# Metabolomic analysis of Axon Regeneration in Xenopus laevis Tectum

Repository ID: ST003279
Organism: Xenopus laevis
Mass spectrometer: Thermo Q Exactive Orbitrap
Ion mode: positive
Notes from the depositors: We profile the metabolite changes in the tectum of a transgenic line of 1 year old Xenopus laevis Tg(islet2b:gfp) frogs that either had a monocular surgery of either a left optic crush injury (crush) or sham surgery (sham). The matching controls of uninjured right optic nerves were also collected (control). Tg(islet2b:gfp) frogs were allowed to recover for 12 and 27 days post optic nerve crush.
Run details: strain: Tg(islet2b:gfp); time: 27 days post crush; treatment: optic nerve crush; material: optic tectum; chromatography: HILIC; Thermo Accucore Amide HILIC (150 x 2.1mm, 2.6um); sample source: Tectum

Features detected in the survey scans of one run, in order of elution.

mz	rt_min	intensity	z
86.0968	4.37	3.6e5	1
153.0897	4.37	3.6e5	-
118.1226	4.37	2.0e5	-
102.0915	4.37	1.3e5	1
232.1148	4.37	1.3e5	1
154.0849	4.37	1.0e5	1
117.1134	4.37	7.6e4	-
211.1363	4.37	6.3e4	1
155.0802	4.39	6.1e4	1
74.0969	4.51	2.1e5	1
104.1071	4.53	5.6e5	-
284.3301	4.53	3.8e5	1
210.1329	4.53	2.1e5	1
105.0424	4.53	1.8e5	1
83.0608	4.53	1.7e5	1
153.0897	4.53	1.4e5	1
113.1073	4.53	6.3e4	1
79.9901	4.53	5.7e4	-
105.1105	4.65	1.8e5	1
83.0608	4.65	1.1e5	1
79.9901	4.65	5.6e4	-
243.1826	4.79	1.4e5	1
105.1104	4.84	4.7e5	1
105.0424	4.84	3.7e5	1
74.0969	4.84	2.0e5	-
83.0608	4.84	1.5e5	1
86.0968	4.84	1.3e5	1
79.9901	4.84	1.0e5	-
105.1105	4.90	2.0e5	-
284.3302	5.00	2.8e5	1
105.0424	5.02	1.3e5	-
74.0969	5.05	5.7e4	1
79.9901	5.07	1.5e5	-
83.0608	5.07	6.4e4	-
79.9901	5.14	2.7e5	-
284.3301	5.14	1.7e5	1
105.1104	5.14	1.3e5	-
74.0969	5.14	8.4e4	-
83.0608	5.14	8.1e4	-
86.0968	5.14	6.9e4	-
105.0424	5.25	3.6e5	1
79.9901	5.25	9.3e4	-
105.1105	5.25	5.5e4	-
284.3302	5.33	5.8e4	1
105.0424	5.37	1.9e5	-
79.9901	5.47	9.4e4	-
104.1071	5.58	1.3e5	-
226.9507	5.73	6.0e4	-
79.9901	5.82	6.8e4	1
79.9901	6.00	9.8e4	1
83.0608	6.00	7.6e4	-
74.0969	6.07	9.2e4	-
79.9901	6.17	8.9e4	-
83.0608	6.17	8.3e4	-
105.1104	6.17	5.9e4	-
86.0968	6.17	5.6e4	-
284.3301	6.19	2.7e5	1
232.1148	6.21	6.1e4	-
198.0867	6.21	5.9e4	1
74.0969	6.31	1.3e5	-
83.0608	6.31	1.2e5	-
79.9901	6.31	8.9e4	-
104.1071	6.35	2.2e5	1
284.3301	6.40	3.3e5	1
74.0969	6.40	7.8e4	-
79.9901	6.40	6.6e4	-
284.3302	6.50	2.9e5	1
102.0915	6.50	9.5e4	-
83.0608	6.50	9.3e4	-
86.0968	6.50	8.6e4	-
105.1105	6.50	8.3e4	-
284.3301	6.61	2.3e5	1
284.3301	6.71	4.8e5	1
113.1073	6.71	7.0e4	1
232.1148	6.71	6.0e4	1
79.9901	6.73	7.5e4	-
105.0424	6.78	5.1e5	1
284.3301	6.80	3.3e5	1
74.0969	6.80	1.2e5	-
102.0915	6.80	1.0e5	1
79.9901	6.80	9.1e4	1
86.0968	6.80	8.5e4	1
83.0608	6.80	7.7e4	-
113.1073	6.80	5.5e4	-
102.0915	6.96	1.2e5	1
79.9902	6.96	1.1e5	-
83.0608	6.96	1.1e5	-
86.0968	6.96	9.0e4	1
105.1105	6.96	8.8e4	1
113.1073	6.96	6.4e4	-
104.1071	7.01	3.6e5	-
284.3302	7.01	3.6e5	1
284.3301	7.08	3.5e5	1
74.0969	7.08	6.2e4	-
102.0915	7.17	6.3e4	-
105.0424	7.25	3.9e5	1
284.3301	7.25	3.1e5	1
74.0969	7.25	1.2e5	1
113.1073	7.25	7.7e4	1
74.0969	7.27	2.1e5	1
83.0608	7.27	1.1e5	-
86.0968	7.27	1.0e5	1
79.9901	7.27	1.0e5	1
79.9902	7.32	6.0e4	-
105.0424	7.37	1.5e5	-
284.3301	7.48	2.7e5	1
74.0969	7.51	1.1e5	-
102.0915	7.51	7.4e4	1
79.9901	7.51	5.5e4	-
104.1071	7.62	3.9e5	-
74.0969	7.64	7.2e4	1
104.1071	7.72	5.6e5	-
105.0424	7.72	1.9e5	-
74.0969	7.72	6.1e4	-
102.0915	7.76	1.5e5	1
83.0608	7.76	1.4e5	-
79.9901	7.76	1.1e5	-
284.3301	7.78	4.2e5	1
102.0915	7.78	1.6e5	1
113.1073	7.78	1.4e5	1
105.1105	7.78	8.9e4	-
86.0968	7.78	8.6e4	1
273.1662	7.78	8.6e4	1
313.1974	7.78	6.5e4	1
104.1071	7.81	1.5e5	-
102.0915	7.92	1.0e5	1
83.0608	7.92	7.2e4	-
79.9901	7.92	5.9e4	-
284.3302	7.95	2.4e5	1
113.1073	7.95	6.1e4	-
83.0608	8.00	6.7e4	-
102.0915	8.07	2.0e5	1
284.3301	8.07	1.8e5	-
79.9901	8.07	1.4e5	1
83.0607	8.07	1.4e5	1
102.0915	8.13	1.1e5	-
79.9901	8.13	6.4e4	-
284.3302	8.19	2.3e5	1
74.0969	8.19	9.9e4	-
102.0915	8.19	9.5e4	-
113.1073	8.19	9.3e4	1
83.0608	8.19	5.9e4	-
273.1662	8.19	5.5e4	1
105.0424	8.25	7.5e4	-
102.0915	8.26	7.6e4	1
105.0424	8.28	4.6e5	1
74.0969	8.28	1.0e5	-
74.0969	8.42	1.4e5	1
83.0608	8.42	8.2e4	-
102.0915	8.42	7.3e4	-
79.9902	8.42	5.5e4	-
104.1071	8.47	3.0e5	-
105.0424	8.47	1.4e5	-
113.1073	8.47	5.6e4	-
102.0915	8.56	1.2e5	1
79.9902	8.56	7.3e4	-
113.1073	8.56	6.7e4	-
104.1071	8.65	1.2e5	-
105.0424	8.68	2.5e5	1
102.0915	8.75	1.0e5	1
83.0608	8.81	8.4e4	-
79.9901	8.81	6.2e4	-
284.3301	8.89	1.2e5	1
83.0608	9.00	8.1e4	-
102.0915	9.05	1.5e5	1
79.9901	9.05	9.5e4	-
113.1073	9.05	7.9e4	-
284.3302	9.05	6.9e4	1
86.0968	9.05	5.5e4	1
74.0969	9.12	1.0e5	-
102.0915	9.12	7.6e4	-
83.0608	9.12	6.6e4	-
284.3302	9.15	1.2e5	1
113.1073	9.15	9.7e4	1
208.0388	9.15	5.9e4	-
105.0424	9.28	1.1e5	-
102.0915	9.31	2.0e5	-
74.0969	9.31	1.8e5	1
79.9901	9.31	1.4e5	-
83.0608	9.31	1.0e5	-
113.1073	9.31	1.0e5	1
86.0968	9.31	7.8e4	-
284.3301	9.42	1.0e5	1
208.0387	9.42	8.0e4	-
227.0331	9.42	6.1e4	1
105.0424	9.47	1.3e5	-
104.1071	9.54	4.0e5	1
74.0969	9.54	9.9e4	1
83.0608	9.54	7.9e4	-
284.3302	9.54	5.8e4	1
102.0915	9.56	9.8e4	1
104.1071	9.63	2.3e5	-
83.0608	9.68	1.3e5	1
102.0915	9.68	1.3e5	1
79.9901	9.68	8.0e4	1
284.3302	9.68	7.4e4	1
208.0387	9.68	6.0e4	1
102.0915	9.82	1.0e5	-
113.1073	9.82	8.7e4	1
83.0608	9.82	7.7e4	-
